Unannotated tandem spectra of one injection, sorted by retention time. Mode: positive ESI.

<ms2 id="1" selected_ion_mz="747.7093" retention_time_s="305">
<moz>104.051 120.080 218.101 229.060 229.152 246.091 247.094 333.120 446.278 463.181 480.185 551.257 579.252 605.561 606.558 660.354 660.860 703.374 716.367 717.326 724.595 725.855 726.915 733.843 741.698 742.043 745.539 747.709</moz>
<ab>17 11 25 16 15 33 18 32 10 20 21 11 17 37 10 13 14 15 11 17 10 18 10 11 30 12 10 100</ab>
</ms2>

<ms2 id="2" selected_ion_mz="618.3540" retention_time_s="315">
<moz>86.096 132.115 185.165 213.158 231.169 232.170 234.121 262.123 270.075 276.137 341.226 356.133 356.215 374.252 390.181 391.175 405.177 446.724 487.225 487.290 503.267 518.262 519.219 519.276 552.805 553.313 603.346 604.335</moz>
<ab>41 10 32 44 100 15 34 15 11 19 10 10 11 10 22 10 18 14 11 10 42 10 16 14 19 16 11 10</ab>
</ms2>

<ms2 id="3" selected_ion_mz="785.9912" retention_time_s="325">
<moz>120.080 184.074 219.137 229.145 241.161 339.293 374.162 475.759 494.261 546.841 562.365 570.492 601.510 603.532 604.550 605.550 606.552 670.039 688.326 720.725 725.039 725.829 750.263 764.879 766.736 781.928 782.369 784.448</moz>
<ab>9 11 6 7 7 8 7 6 8 6 6 9 15 41 20 100 8 10 6 6 6 6 8 8 8 6 8 10</ab>
</ms2>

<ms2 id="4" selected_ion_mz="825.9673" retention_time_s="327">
<moz>118.087 129.103 175.106 234.125 242.194 253.115 258.107 262.125 306.146 307.155 390.176 434.241 435.249 519.232 547.331 548.317 646.397 647.392 666.291 738.954 741.456 759.481 760.496 780.377 784.326 796.400 818.485 825.964</moz>
<ab>13 14 17 22 13 12 13 23 43 14 27 76 24 23 52 16 57 23 19 23 17 25 13 17 16 13 22 100</ab>
</ms2>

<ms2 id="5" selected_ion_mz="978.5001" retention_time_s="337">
<moz>202.084 227.178 230.112 231.115 243.108 245.126 270.189 309.175 310.192 343.199 345.196 354.131 633.641 706.325 727.805 746.444 767.417 767.909 805.004 811.175 880.905 888.527 905.605 920.479 941.033 949.462 954.970 976.183</moz>
<ab>6 8 100 12 6 6 9 7 7 11 7 7 6 12 6 7 9 6 8 8 6 6 6 9 7 8 7 6</ab>
</ms2>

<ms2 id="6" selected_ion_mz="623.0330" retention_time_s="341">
<moz>172.854 201.122 245.162 251.099 289.935 309.222 312.202 331.955 333.947 339.211 393.966 411.984 413.977 416.180 421.009 455.991 457.980 466.932 476.012 477.991 487.296 524.956 531.910 540.002 545.986 558.018 559.038 618.878</moz>
<ab>20 18 17 21 20 15 18 36 19 18 42 19 19 21 16 47 42 16 18 43 22 18 16 100 18 57 26 20</ab>
</ms2>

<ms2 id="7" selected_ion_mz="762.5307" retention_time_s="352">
<moz>131.088 140.056 143.052 175.097 184.074 185.078 199.180 204.130 219.088 243.130 267.107 321.108 339.290 342.308 366.146 391.220 407.716 411.247 443.251 446.196 552.589 575.499 577.508 577.543 578.512 579.538 605.545 689.816</moz>
<ab>9 8 10 12 100 25 8 8 8 8 8 8 8 8 16 8 15 9 11 9 8 26 41 23 15 10 11 8</ab>
</ms2>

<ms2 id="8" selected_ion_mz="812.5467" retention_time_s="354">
<moz>86.098 135.122 136.074 184.073 185.076 189.137 207.998 233.150 272.892 289.253 292.132 302.133 328.134 341.306 387.200 454.247 475.204 605.546 627.533 628.538 629.553 630.554 683.745 695.298 715.454 720.503 725.502 812.542</moz>
<ab>16 5 5 100 8 5 51 5 5 6 5 5 6 13 5 6 5 15 38 15 15 10 7 5 5 5 9 8</ab>
</ms2>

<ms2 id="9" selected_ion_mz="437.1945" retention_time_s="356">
<moz>107.103 115.082 136.928 166.039 168.864 172.046 190.043 190.961 192.953 195.976 213.977 231.991 244.108 248.914 259.091 260.003 264.113 267.252 274.923 292.985 310.877 319.106 324.232 360.261 388.214 391.191 437.192</moz>
<ab>7 5 5 8 5 5 6 18 6 7 8 7 5 6 8 6 6 10 7 6 9 8 7 5 6 7 100</ab>
</ms2>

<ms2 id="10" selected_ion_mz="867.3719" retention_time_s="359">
<moz>136.073 242.150 437.204 453.165 454.168 455.168 536.852 603.528 604.533 605.549 606.553 607.555 846.303 865.189</moz>
<ab>6 5 5 100 37 15 4 10 6 21 10 7 5 6</ab>
</ms2>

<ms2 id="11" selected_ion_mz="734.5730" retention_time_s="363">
<moz>119.086 156.050 166.083 184.073 185.077 195.077 202.076 210.122 267.114 272.164 282.274 297.184 341.197 341.316 385.111 390.176 408.180 423.705 437.193 438.184 439.221 450.337 527.234 551.499 591.588 623.807 728.136 734.570</moz>
<ab>7 7 8 100 13 7 8 7 10 7 8 10 7 9 8 9 8 8 66 14 8 8 10 10 8 10 11 10</ab>
</ms2>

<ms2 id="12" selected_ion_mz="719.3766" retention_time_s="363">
<moz>129.103 184.072 199.178 202.131 277.163 340.284 396.259 437.191 448.235 453.161 514.288 542.535 544.197 576.146 576.556 577.509 578.519 598.831 617.160 645.333 648.156 648.371 649.874 679.265 698.363 700.993 701.727 716.035</moz>
<ab>9 20 8 8 9 8 8 100 8 11 8 8 13 9 8 12 23 9 10 8 10 11 12 11 10 11 9 11</ab>
</ms2>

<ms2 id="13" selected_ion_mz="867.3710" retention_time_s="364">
<moz>453.168 454.169 455.169 605.551</moz>
<ab>100 23 12 5</ab>
</ms2>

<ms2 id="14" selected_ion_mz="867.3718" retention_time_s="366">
<moz>356.191 437.190 453.165 454.168 455.157 603.533 604.541 605.550 606.552</moz>
<ab>4 5 100 27 8 10 10 25 7</ab>
</ms2>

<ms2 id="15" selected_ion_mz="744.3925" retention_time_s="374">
<moz>87.100 102.063 123.038 184.076 204.110 249.161 334.662 348.193 380.275 387.247 395.165 461.781 538.286 581.823 600.548 603.526 604.523 604.796 605.552 606.553 607.554 619.333 696.359 721.918 727.404 728.605 734.693 741.022</moz>
<ab>7 8 6 34 6 10 6 25 9 7 6 6 7 7 6 34 18 8 100 29 7 6 6 7 7 6 6 6</ab>
</ms2>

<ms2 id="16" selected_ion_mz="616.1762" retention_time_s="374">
<moz>93.073 140.995 169.049 215.081 226.151 228.942 229.112 240.172 251.146 252.109 254.152 258.184 312.887 338.101 338.203 354.902 379.371 407.059 421.280 425.108 464.236 466.953 498.137 544.841 557.166 558.161 614.180 616.175</moz>
<ab>5 5 6 4 5 5 5 5 5 5 5 6 4 6 4 4 4 4 6 6 4 7 7 5 45 14 6 100</ab>
</ms2>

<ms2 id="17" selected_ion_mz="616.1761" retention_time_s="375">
<moz>201.144 203.104 230.165 233.157 255.156 301.104 305.138 315.144 317.199 337.114 426.183 444.165 449.846 458.217 483.227 484.149 498.147 514.982 515.815 543.142 555.173 557.165 557.255 558.163 559.161 584.017 614.177 616.175</moz>
<ab>3 4 5 3 6 3 3 3 3 6 3 5 3 4 4 4 3 3 4 3 3 25 3 13 11 3 18 100</ab>
</ms2>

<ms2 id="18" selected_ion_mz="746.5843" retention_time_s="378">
<moz>80.977 135.082 184.073 185.077 265.259 267.277 306.284 320.664 340.296 341.304 437.188 450.240 563.528 603.534 605.552 606.554 607.567 696.357 725.623</moz>
<ab>4 4 100 5 4 5 4 6 5 4 9 5 5 12 68 18 5 5 4</ab>
</ms2>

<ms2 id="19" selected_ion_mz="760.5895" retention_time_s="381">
<moz>125.000 184.073 184.106 185.076 187.147 239.242 352.286 577.519 578.527 579.539 675.842 760.584</moz>
<ab>6 100 4 14 5 5 5 18 6 5 5 4</ab>
</ms2>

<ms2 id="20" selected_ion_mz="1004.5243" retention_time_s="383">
<moz>136.078 215.145 283.128 295.111 343.196 345.220 394.174 414.166 415.169 513.234 514.240 590.237 701.292 722.368 790.154 833.788 866.474 866.807 866.918 867.128 867.480 910.479 964.819 965.150 965.507 999.185 1002.561 1004.536</moz>
<ab>19 9 100 11 13 9 10 83 13 40 19 9 22 11 9 11 11 10 11 17 10 22 12 19 25 12 10 27</ab>
</ms2>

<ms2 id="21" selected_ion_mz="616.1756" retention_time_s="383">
<moz>237.214 294.265 305.199 337.100 338.121 365.079 430.230 481.225 499.178 514.176 534.284 555.159 556.485 557.164 558.163 559.163 614.176 616.176</moz>
<ab>1 1 2 2 1 1 1 1 1 1 1 1 2 29 13 3 4 100</ab>
</ms2>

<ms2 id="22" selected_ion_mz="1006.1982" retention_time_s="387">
<moz>104.053 136.076 267.116 283.128 284.137 295.108 343.214 414.166 415.174 416.169 513.237 514.241 515.242 582.239 833.785 866.800 867.129 867.480 910.799 911.161 948.000 964.840 965.164 965.484 965.846 998.532 999.188 1004.536</moz>
<ab>10 26 11 75 17 14 14 100 23 11 30 12 11 9 12 21 16 10 9 12 10 34 15 9 9 17 9 32</ab>
</ms2>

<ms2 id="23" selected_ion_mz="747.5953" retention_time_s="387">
<moz>184.073 185.073 265.254 277.155 310.313 339.289 385.272 480.242 525.299 603.526 605.551 606.551</moz>
<ab>100 11 11 5 4 4 5 4 4 9 58 12</ab>
</ms2>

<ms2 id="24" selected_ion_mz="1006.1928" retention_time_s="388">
<moz>136.075 215.139 283.129 284.134 295.108 343.197 396.162 414.169 415.178 416.166 513.232 514.242 701.300 701.327 702.311 857.406 867.491 910.151 910.475 910.809 910.857 964.532 964.835 998.184 998.852 999.186 1004.196 1004.525</moz>
<ab>23 9 77 10 20 15 11 100 16 7 25 18 9 9 8 10 14 7 7 11 7 11 20 13 7 14 15 37</ab>
</ms2>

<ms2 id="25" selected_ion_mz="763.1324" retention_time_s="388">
<moz>101.070 104.052 120.089 164.007 184.072 186.077 187.140 203.138 204.088 205.095 322.092 335.254 352.293 420.710 512.309 576.526 577.517 578.522 579.529 604.785 650.357 660.339 661.909 705.102 743.168 746.600 760.585 761.581</moz>
<ab>7 6 8 7 100 11 12 6 12 8 7 7 7 8 7 7 70 35 10 9 8 6 6 7 6 7 21 23</ab>
</ms2>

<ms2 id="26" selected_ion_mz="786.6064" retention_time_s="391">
<moz>184.073 339.288 352.281 603.533 604.538 605.550 606.550</moz>
<ab>49 10 8 21 12 100 17</ab>
</ms2>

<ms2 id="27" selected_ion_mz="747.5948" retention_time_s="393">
<moz>184.073 185.075 265.252 603.537 604.533 605.548 606.551</moz>
<ab>100 9 5 5 4 32 16</ab>
</ms2>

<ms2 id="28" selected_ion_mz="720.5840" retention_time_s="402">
<moz>104.109 120.084 184.072 185.073 199.089 203.175 253.103 298.178 313.282 344.231 351.152 365.190 367.293 392.164 406.014 441.235 473.195 506.779 543.597 552.312 577.515 578.532 582.829 622.577 629.254 643.291 714.389 720.593</moz>
<ab>12 6 100 8 4 5 4 5 7 5 6 4 4 5 4 5 4 5 6 4 29 10 5 7 5 4 4 6</ab>
</ms2>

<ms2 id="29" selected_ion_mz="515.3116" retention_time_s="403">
<moz>104.107 146.982 313.273 459.246 460.248 478.326 485.777 515.313</moz>
<ab>30 10 7 100 6 7 5 16</ab>
</ms2>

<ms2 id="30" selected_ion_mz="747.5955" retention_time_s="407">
<moz>184.073 603.534 604.530 605.548 606.553</moz>
<ab>100 8 5 39 16</ab>
</ms2>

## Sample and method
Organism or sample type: Homo sapiens
Acquired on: maXis
Preparation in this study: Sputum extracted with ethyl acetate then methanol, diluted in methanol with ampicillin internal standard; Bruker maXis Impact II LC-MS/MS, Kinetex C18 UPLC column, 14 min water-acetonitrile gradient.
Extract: ethyl acetate and methanol
Method: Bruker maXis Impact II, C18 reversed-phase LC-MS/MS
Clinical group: cystic fibrosis
Material: sputum
Dataset: Longitudinal CF Sputum Samples
MassIVE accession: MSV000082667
